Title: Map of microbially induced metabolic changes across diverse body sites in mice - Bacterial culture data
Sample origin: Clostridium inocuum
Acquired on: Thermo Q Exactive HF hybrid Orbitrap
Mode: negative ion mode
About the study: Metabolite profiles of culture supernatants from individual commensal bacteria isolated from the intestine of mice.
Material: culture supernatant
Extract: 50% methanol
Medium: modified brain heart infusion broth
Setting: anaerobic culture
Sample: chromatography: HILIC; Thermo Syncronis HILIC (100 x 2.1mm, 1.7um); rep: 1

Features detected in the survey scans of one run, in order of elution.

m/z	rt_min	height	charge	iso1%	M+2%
186.933	2.24	9.6e3	-	-	-
239.076	2.25	3.0e4	1	10	-
261.058	2.25	2.7e4	1	9	13
219.959	2.25	1.2e4	-	-	-
187.021	2.26	6.5e4	1	5	-
269.086	2.26	2.8e4	-	-	-
204.050	2.26	1.8e4	-	-	-
185.021	2.26	1.3e4	-	-	-
361.160	2.27	2.6e4	1	19	-
100.952	2.27	2.1e4	-	-	-
115.943	2.27	1.8e4	-	-	-
119.058	2.27	1.6e4	-	-	-
452.213	2.27	1.3e4	-	-	-
131.034	2.29	5.0e4	1	6	-
345.129	2.29	3.1e4	-	-	-
367.110	2.29	1.7e4	-	-	-
310.103	2.29	1.2e4	-	-	-
227.091	2.30	1.7e4	-	-	-
259.074	2.31	2.3e4	1	13	-
309.105	2.32	1.7e4	-	-	-
483.244	2.32	1.7e4	-	-	-
146.927	2.32	1.6e4	-	-	-
451.181	2.34	5.9e4	1	21	-
467.212	2.34	5.6e4	1	27	-
293.074	2.34	3.4e4	1	15	-
325.012	2.34	2.4e4	1	14	-
375.139	2.34	1.7e4	1	16	-
226.084	2.34	1.6e4	-	-	-
489.194	2.34	1.3e4	1	26	-
275.102	2.34	1.3e4	-	-	-
332.085	2.34	1.3e4	1	17	-
171.040	2.34	1.2e4	-	-	-
341.043	2.34	1.0e4	-	-	-
473.163	2.35	1.4e4	1	22	-
119.011	2.35	1.1e4	-	-	-
141.019	2.36	2.3e4	-	-	-
119.059	2.36	1.0e4	-	-	-
225.024	2.37	1.0e4	-	-	-
181.097	2.39	1.0e4	-	-	-
326.134	2.40	1.9e4	-	-	-
301.139	2.40	1.5e4	-	-	-
100.926	2.40	1.2e4	-	-	-
100.926	2.43	1.6e4	-	-	-
100.914	2.44	2.0e4	-	-	-
200.858	2.45	9.0e4	-	-	-
83.025	2.45	6.1e4	-	-	-
146.927	2.45	1.4e4	-	-	-
100.915	2.46	1.4e4	-	-	-
343.149	2.48	7.5e4	1	18	-
201.858	2.48	1.9e4	-	-	-
235.819	2.48	1.2e4	-	-	-
199.977	2.56	3.2e4	-	-	-
203.111	2.56	3.2e4	1	9	-
300.029	2.56	2.3e4	1	11	18
115.943	2.56	1.5e4	-	-	-
146.927	2.56	1.2e4	-	-	-
185.962	2.56	9.6e3	-	-	-
185.042	2.60	1.6e4	-	-	-
287.124	2.61	2.4e4	1	15	-
216.980	2.63	2.9e4	-	-	-
286.014	2.64	1.6e4	-	-	-
89.008	2.64	1.2e4	-	-	-
146.927	2.64	1.1e4	-	-	-
192.066	2.65	8.2e4	1	11	-
228.106	2.65	3.7e4	-	-	-
271.998	2.67	6.7e4	1	12	-
281.086	2.67	3.8e4	1	12	-
202.964	2.67	1.2e4	-	-	-
88.040	2.68	7.4e4	-	-	-
83.025	2.68	6.3e4	1	3	-
100.926	2.68	2.2e4	-	-	-
142.050	2.68	9.8e3	-	-	-
89.040	2.69	3.3e4	-	-	-
104.043	2.69	2.6e4	-	-	-
117.079	2.69	1.0e4	-	-	-
257.982	2.70	3.5e4	1	10	-
100.926	2.72	1.6e4	-	-	-
229.118	2.73	1.2e4	-	-	-
89.040	2.74	4.2e4	-	-	-
89.040	2.74	2.8e4	-	-	-
117.032	2.75	1.1e4	-	-	-
89.009	2.77	5.9e4	-	-	-
89.039	2.77	3.7e4	-	-	-
89.018	2.77	1.0e4	-	-	-
89.008	2.78	6.1e4	-	-	-
89.040	2.79	7.2e4	-	-	-
325.112	2.79	1.7e4	1	18	-
190.017	2.80	4.9e4	1	6	5
112.040	2.80	1.4e4	-	-	-
89.016	2.80	1.1e4	-	-	-
89.039	2.82	6.1e4	-	-	-
89.028	2.82	1.2e4	-	-	-
89.040	2.83	7.2e4	-	-	-
89.008	2.84	8.9e4	-	-	-
89.019	2.84	1.4e4	-	-	-
89.018	2.84	1.3e4	-	-	-
216.087	2.85	2.8e4	1	10	-
89.017	2.85	1.4e4	-	-	-
89.029	2.85	1.3e4	-	-	-
89.018	2.85	1.2e4	-	-	-
